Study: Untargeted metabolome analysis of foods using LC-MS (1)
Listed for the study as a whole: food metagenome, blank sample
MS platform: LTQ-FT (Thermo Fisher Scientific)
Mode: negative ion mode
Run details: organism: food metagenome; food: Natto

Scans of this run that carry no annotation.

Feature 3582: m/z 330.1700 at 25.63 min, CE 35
# MINOR (below 8%)
223.043,181.010,201.093,300.264,268.304,199.075,196.179,129.035,130.089
# INTERMEDIATE (8-33%)
200.120,286.250,285.253,241.107,267.230,240.174
# DOMINANT (above 33% of base peak)
311.149,312.188,127.955

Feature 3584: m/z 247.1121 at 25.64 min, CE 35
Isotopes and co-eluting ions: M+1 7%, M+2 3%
# MINOR (below 8%)
147.969,203.148
# INTERMEDIATE (8-33%)
155.098
# DOMINANT (above 33% of base peak)
199.077

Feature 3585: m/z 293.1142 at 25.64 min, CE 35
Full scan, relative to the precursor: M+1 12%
# MINOR (below 8%)
127.972,249.257
# INTERMEDIATE (8-33%)
164.035
# DOMINANT (above 33% of base peak)
275.116

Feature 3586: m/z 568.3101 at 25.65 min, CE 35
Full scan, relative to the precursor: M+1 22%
# MINOR (below 8%)
549.320,436.342
# INTERMEDIATE (8-33%)
550.396,241.179
# DOMINANT (above 33% of base peak)
453.390

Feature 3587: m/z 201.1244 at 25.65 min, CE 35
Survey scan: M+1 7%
# DOMINANT (above 33% of base peak)
157.051,130.030

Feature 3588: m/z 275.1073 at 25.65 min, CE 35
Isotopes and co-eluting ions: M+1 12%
# MINOR (below 8%)
159.032,183.086,112.021,231.133,257.175,190.030,98.020,155.055,245.240,125.980,88.972
# INTERMEDIATE (8-33%)
142.044,127.998,126.931,244.210,146.046
# DOMINANT (above 33% of base peak)
227.153,147.988,203.099

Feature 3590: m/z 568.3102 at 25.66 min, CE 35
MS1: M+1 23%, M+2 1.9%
# MINOR (below 8%)
549.235
# INTERMEDIATE (8-33%)
550.407,241.220
# DOMINANT (above 33% of base peak)
453.319

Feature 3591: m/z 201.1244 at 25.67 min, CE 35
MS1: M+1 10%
# DOMINANT (above 33% of base peak)
157.040,130.023

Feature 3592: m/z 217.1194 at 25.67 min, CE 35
# DOMINANT (above 33% of base peak)
187.052

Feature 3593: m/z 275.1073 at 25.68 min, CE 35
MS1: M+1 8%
# MINOR (below 8%)
146.021,88.960,159.060,231.189,155.051,190.027,129.900,257.106,98.033,126.099,233.046,256.226
# INTERMEDIATE (8-33%)
142.021,128.001,126.953,244.225,183.104,111.995
# DOMINANT (above 33% of base peak)
227.135,147.964,203.031

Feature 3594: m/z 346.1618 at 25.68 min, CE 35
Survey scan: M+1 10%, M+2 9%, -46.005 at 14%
# MINOR (below 8%)
241.169,223.138,103.967,327.157,230.147,258.102,315.313
# INTERMEDIATE (8-33%)
298.153,128.014,215.147,301.170,302.271,310.199
# DOMINANT (above 33% of base peak)
328.266

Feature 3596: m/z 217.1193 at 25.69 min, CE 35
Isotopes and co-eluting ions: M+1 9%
# DOMINANT (above 33% of base peak)
187.078

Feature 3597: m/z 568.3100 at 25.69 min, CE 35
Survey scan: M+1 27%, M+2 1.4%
# MINOR (below 8%)
549.420,435.418,523.246,436.358,524.340
# INTERMEDIATE (8-33%)
550.351,241.230
# DOMINANT (above 33% of base peak)
453.334

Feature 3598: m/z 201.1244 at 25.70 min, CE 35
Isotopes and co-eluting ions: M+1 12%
# DOMINANT (above 33% of base peak)
157.041,130.088

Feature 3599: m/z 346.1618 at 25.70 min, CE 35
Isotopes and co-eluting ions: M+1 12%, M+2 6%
# MINOR (below 8%)
214.219,241.126,223.151,316.233,315.305,185.062
# INTERMEDIATE (8-33%)
301.173,127.889,298.201,215.054,310.176,302.161
# DOMINANT (above 33% of base peak)
328.274

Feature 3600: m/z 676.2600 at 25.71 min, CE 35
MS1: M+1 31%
# MINOR (below 8%)
382.230
# INTERMEDIATE (8-33%)
614.304,657.388,615.226,659.261,631.672
# DOMINANT (above 33% of base peak)
632.303,658.320

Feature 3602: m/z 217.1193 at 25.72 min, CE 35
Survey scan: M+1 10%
# DOMINANT (above 33% of base peak)
187.073

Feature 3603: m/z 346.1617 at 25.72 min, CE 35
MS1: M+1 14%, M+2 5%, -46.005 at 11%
# MINOR (below 8%)
315.318,316.191,241.212,229.238,223.108,230.251,228.055,104.009
# INTERMEDIATE (8-33%)
301.162,127.952,298.284,215.071,302.175,310.246
# DOMINANT (above 33% of base peak)
328.211

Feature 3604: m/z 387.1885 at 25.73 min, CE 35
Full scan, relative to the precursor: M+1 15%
# MINOR (below 8%)
342.212,219.056,144.970,300.266,356.217
# INTERMEDIATE (8-33%)
357.279,256.166,241.200,343.360,238.092,127.922,258.263
# DOMINANT (above 33% of base peak)
369.218

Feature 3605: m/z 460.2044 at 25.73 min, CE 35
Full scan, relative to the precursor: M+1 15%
# MINOR (below 8%)
425.311,331.180,430.337,397.258,200.072
# INTERMEDIATE (8-33%)
441.257,429.307,416.388,330.368,198.929
# DOMINANT (above 33% of base peak)
442.315,415.288

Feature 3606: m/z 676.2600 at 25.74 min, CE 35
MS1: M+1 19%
# MINOR (below 8%)
615.335,659.337
# INTERMEDIATE (8-33%)
614.298,657.343
# DOMINANT (above 33% of base peak)
632.257,658.302

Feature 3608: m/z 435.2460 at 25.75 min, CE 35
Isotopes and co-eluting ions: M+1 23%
# MINOR (below 8%)
201.064,267.089,171.097,373.288
# INTERMEDIATE (8-33%)
348.340,417.225
# DOMINANT (above 33% of base peak)
405.308

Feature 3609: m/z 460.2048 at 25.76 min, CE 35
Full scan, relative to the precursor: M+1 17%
# MINOR (below 8%)
429.309,425.325,199.102,330.221,397.243,430.423,398.287,412.170
# INTERMEDIATE (8-33%)
415.253,441.398,416.295
# DOMINANT (above 33% of base peak)
442.265

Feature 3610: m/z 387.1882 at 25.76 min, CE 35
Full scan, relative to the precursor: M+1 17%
# MINOR (below 8%)
300.231,145.062,356.181
# INTERMEDIATE (8-33%)
357.336,256.155,241.210,343.247,258.105,128.011,238.196,342.289
# DOMINANT (above 33% of base peak)
369.272

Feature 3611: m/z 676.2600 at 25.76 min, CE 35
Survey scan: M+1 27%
# INTERMEDIATE (8-33%)
614.271,657.332,659.275,615.360
# DOMINANT (above 33% of base peak)
632.289,658.302

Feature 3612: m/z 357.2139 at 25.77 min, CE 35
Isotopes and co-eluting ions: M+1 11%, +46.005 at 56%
# INTERMEDIATE (8-33%)
144.978,227.195,167.111,128.030,223.211,126.963,114.993,224.194,268.264,338.358,241.176,145.864,130.087,228.170,312.323,327.325,282.135
# DOMINANT (above 33% of base peak)
211.245,339.260,313.337,242.248,152.000

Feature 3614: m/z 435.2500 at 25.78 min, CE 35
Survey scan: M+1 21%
# MINOR (below 8%)
201.058,267.120,171.009,391.386
# INTERMEDIATE (8-33%)
417.209,348.310
# DOMINANT (above 33% of base peak)
405.215

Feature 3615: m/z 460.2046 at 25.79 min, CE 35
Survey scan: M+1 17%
# MINOR (below 8%)
416.374,429.356,425.212,330.238
# INTERMEDIATE (8-33%)
441.343,415.308
# DOMINANT (above 33% of base peak)
442.263

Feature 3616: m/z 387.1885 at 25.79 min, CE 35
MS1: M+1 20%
# MINOR (below 8%)
342.241,300.342,145.077,356.357,219.156
# INTERMEDIATE (8-33%)
357.277,241.219,256.200,343.299,238.122,128.040,258.218
# DOMINANT (above 33% of base peak)
369.182

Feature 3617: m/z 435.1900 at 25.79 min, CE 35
# MINOR (below 8%)
201.152,267.193,373.271,171.089,416.250
# INTERMEDIATE (8-33%)
348.260,417.204
# DOMINANT (above 33% of base peak)
405.247
